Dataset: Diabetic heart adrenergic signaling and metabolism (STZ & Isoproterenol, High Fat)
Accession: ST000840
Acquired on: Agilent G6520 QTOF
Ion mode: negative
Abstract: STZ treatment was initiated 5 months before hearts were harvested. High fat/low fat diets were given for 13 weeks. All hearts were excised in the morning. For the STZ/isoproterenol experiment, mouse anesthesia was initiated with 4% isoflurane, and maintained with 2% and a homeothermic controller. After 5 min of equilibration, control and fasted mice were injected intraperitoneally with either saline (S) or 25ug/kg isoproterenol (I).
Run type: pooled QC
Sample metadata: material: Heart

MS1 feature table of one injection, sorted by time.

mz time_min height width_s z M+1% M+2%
700.524 0.12 8.7e2 10 - - -
258.910 0.14 1.4e3 10 - - -
232.911 0.34 1.2e3 39 - - -
204.900 0.37 9.3e2 16 - - -
232.991 0.51 1.1e3 9 - - -
753.552 0.51 9.0e2 67 - - -
727.540 0.56 2.6e3 24 - - -
247.038 0.57 1.1e3 12 - - -
194.895 0.61 1.4e3 10 - - -
701.511 0.67 1.0e3 7 - - -
325.018 0.67 9.1e2 42 - - -
289.044 0.69 1.0e3 16 - - -
444.111 0.74 8.6e2 9 - - -
194.895 0.77 1.1e3 10 - - -
233.032 0.80 1.3e3 12 - - -
247.035 0.80 1.1e3 8 - - -
810.499 0.87 1.0e3 19 - - -
271.087 0.97 9.0e2 30 - - -
422.212 0.99 1.2e3 85 - - -
289.044 0.99 1.0e3 12 - - -
748.531 1.07 9.0e2 39 1 61 -
727.545 1.17 3.2e3 56 1 47 -
247.038 1.22 9.7e2 11 - - -
824.576 1.24 8.5e2 29 - - -
325.014 1.25 8.7e2 18 - - -
248.959 1.29 1.1e3 10 - - -
289.044 1.29 1.1e3 14 - - -
797.621 1.30 9.7e2 82 - - -
289.048 1.32 1.0e3 22 - - -
367.227 1.32 9.2e2 57 - - -
637.185 1.35 1.1e3 62 - - -
875.645 1.39 1.3e3 77 1 46 -
823.585 1.43 1.5e3 26 - - -
465.109 1.45 9.3e2 23 - - -
636.184 1.45 8.9e2 15 - - -
821.595 1.48 2.5e3 50 - - -
232.989 1.48 1.2e3 66 - - -
406.140 1.50 1.2e3 65 - - -
331.255 1.53 1.2e3 8 - - -
700.537 1.55 2.7e3 47 1 67 22
271.087 1.55 9.9e2 12 - - -
845.641 1.57 3.4e3 46 - - -
671.243 1.57 2.8e3 4 - - -
198.945 1.57 1.0e3 16 - - -
289.048 1.57 9.0e2 9 - - -
473.198 1.58 2.4e3 5 - - -
285.086 1.58 1.3e3 78 - - -
695.287 1.58 1.2e3 4 - - -
421.129 1.58 1.1e3 5 - - -
696.289 1.58 8.9e2 4 - - -
304.846 1.62 9.6e2 12 - - -
246.886 1.63 2.6e3 14 - - -
204.902 1.63 2.4e3 15 - - -
238.874 1.63 1.1e3 19 - - -
431.158 1.63 8.6e2 5 - - -
228.920 1.65 2.1e3 15 - - -
180.918 1.65 2.0e3 14 - - -
347.073 1.65 1.5e3 8 - - -
388.116 1.65 1.4e3 9 - - -
294.890 1.65 1.3e3 11 - - -
263.085 1.65 1.3e3 6 - - -
275.091 1.65 1.1e3 11 - - -
339.019 1.65 1.1e3 8 - - -
310.865 1.65 9.7e2 14 - - -
352.847 1.65 9.0e2 9 - - -
937.972 1.67 1.7e3 45 - - -
249.025 1.67 1.6e3 10 - - -
233.036 1.67 1.4e3 9 - - -
162.950 1.67 1.2e3 13 - - -
502.225 1.67 8.5e2 7 - - -
247.030 1.68 4.2e3 12 - - -
345.074 1.68 2.9e3 8 - - -
274.039 1.68 2.2e3 11 - - -
325.009 1.68 2.1e3 13 1 31 48
138.933 1.68 1.9e3 15 - - -
198.882 1.68 1.3e3 39 - - -
433.274 1.68 1.1e3 6 - - -
432.240 1.68 9.2e2 11 - - -
141.008 1.70 4.6e3 15 - - -
232.912 1.70 2.1e3 13 - - -
304.842 1.70 1.2e3 14 - - -
470.236 1.70 1.0e3 10 - - -
262.860 1.70 8.5e2 15 - - -
176.974 1.72 1.1e3 13 - - -
164.969 1.72 1.1e3 14 - - -
200.878 1.72 9.8e2 15 - - -
116.959 1.78 2.1e3 15 - - -
621.286 1.78 8.8e2 6 - - -
357.096 1.80 1.0e3 14 - - -
136.925 1.80 9.7e2 53 - - -
548.274 1.82 1.1e3 7 - - -
453.189 1.82 9.5e2 7 - - -
199.794 1.82 8.5e2 11 - - -
197.797 1.83 1.5e3 14 - - -
195.799 1.85 1.1e3 15 - - -
431.200 1.87 3.7e3 20 - - -
517.204 1.87 3.1e3 9 - - -
846.620 1.87 2.6e3 15 - - -
491.214 1.87 1.8e3 9 - - -
469.206 1.87 1.6e3 6 - - -
485.248 1.87 1.5e3 12 - - -
535.204 1.87 1.4e3 13 - - -
537.248 1.87 1.3e3 7 - - -
573.287 1.87 1.2e3 19 - - -
417.055 1.87 9.0e2 16 - - -
152.987 1.88 2.9e3 19 - - -
521.254 1.88 2.4e3 36 - - -
458.217 1.88 1.6e3 10 - - -
479.195 1.88 1.5e3 19 - - -
563.252 1.88 1.3e3 5 - - -
487.255 1.88 1.3e3 23 - - -
451.166 1.88 1.1e3 10 - - -
497.217 1.88 1.1e3 15 - - -
564.292 1.88 1.1e3 20 - - -
607.322 1.88 1.1e3 7 - - -
496.241 1.88 1.1e3 18 - - -
470.229 1.88 1.0e3 10 - - -
579.148 1.88 9.6e2 7 - - -
459.234 1.90 3.9e3 17 - - -
507.231 1.90 3.4e3 20 - - -
606.306 1.90 3.3e3 23 - - -
551.299 1.90 3.1e3 19 - - -
549.288 1.90 2.8e3 15 - - -
493.201 1.90 2.7e3 17 - - -
464.278 1.90 2.5e3 10 - - -
295.218 1.90 2.4e3 19 - - -
467.181 1.90 2.2e3 22 - - -
503.200 1.90 2.1e3 16 - - -
533.271 1.90 2.0e3 8 - - -
509.234 1.90 2.0e3 23 - - -
553.183 1.90 1.6e3 15 - - -
465.161 1.90 1.5e3 14 - - -
471.238 1.90 1.5e3 7 - - -
621.296 1.90 1.4e3 21 - - -
314.089 1.90 1.4e3 19 - - -
479.279 1.90 1.3e3 22 - - -
603.936 1.90 1.2e3 45 - - -
475.229 1.90 1.1e3 5 - - -
604.494 1.90 8.8e2 13 - - -
585.331 1.92 3.8e3 17 - - -
242.164 1.92 3.5e3 17 - - -
508.316 1.92 3.2e3 20 - - -
508.239 1.92 3.0e3 18 - - -
549.282 1.92 2.7e3 23 - - -
506.300 1.92 2.5e3 23 - - -
547.278 1.92 2.1e3 31 - - -
540.304 1.92 2.1e3 16 - - -
519.239 1.92 2.1e3 17 - - -
441.266 1.92 1.9e3 7 1 43 -
565.192 1.92 1.7e3 17 - - -
596.283 1.92 1.6e3 13 - - -
484.235 1.92 1.5e3 10 - - -
653.278 1.92 1.5e3 11 - - -
976.536 1.92 1.4e3 8 - - -
520.301 1.92 1.2e3 8 - - -
449.260 1.92 1.0e3 11 - - -
623.301 1.92 9.8e2 20 - - -
536.248 1.92 8.8e2 11 - - -
680.541 1.92 8.7e2 11 - - -
618.302 1.92 8.5e2 22 - - -
528.285 1.93 3.8e3 21 - - -
494.301 1.93 3.5e3 15 - - -
297.229 1.93 2.5e3 18 - - -
157.114 1.93 2.4e3 19 - - -
542.304 1.93 2.2e3 21 - - -
440.245 1.93 2.1e3 17 - - -
667.297 1.93 1.6e3 6 - - -
976.529 1.93 1.4e3 17 - - -
588.248 1.93 1.4e3 13 - - -
593.313 1.93 1.4e3 20 - - -
341.197 1.93 1.4e3 14 - - -
612.283 1.93 1.4e3 14 - - -
308.276 1.93 1.3e3 13 - - -
522.328 1.93 1.2e3 11 - - -
585.186 1.93 1.1e3 10 - - -
562.272 1.93 9.7e2 14 - - -
1097.598 1.93 9.3e2 18 - - -
1048.530 1.93 8.9e2 15 1 90 -
462.274 1.95 4.8e3 20 - - -
550.291 1.95 2.5e3 21 - - -
523.268 1.95 1.9e3 16 - - -
511.202 1.95 1.6e3 12 - - -
822.577 1.95 1.5e3 14 - - -
507.303 1.95 1.4e3 13 - - -
602.495 1.95 1.3e3 6 - - -
146.072 1.95 9.8e2 31 - - -
570.313 1.95 9.7e2 19 - - -
243.172 1.95 9.4e2 13 - - -
332.253 1.95 9.2e2 14 - - -
515.321 1.95 9.1e2 7 - - -
581.126 1.95 8.7e2 10 - - -
594.304 1.95 8.5e2 14 - - -
599.295 1.97 4.9e3 21 1 54 -
483.231 1.97 3.5e3 20 - - -
390.255 1.97 3.2e3 11 - - -
307.248 1.97 2.5e3 19 - - -
460.238 1.97 1.9e3 18 - - -
465.293 1.97 1.9e3 16 - - -
586.329 1.97 1.8e3 14 - - -
568.316 1.97 1.6e3 19 - - -
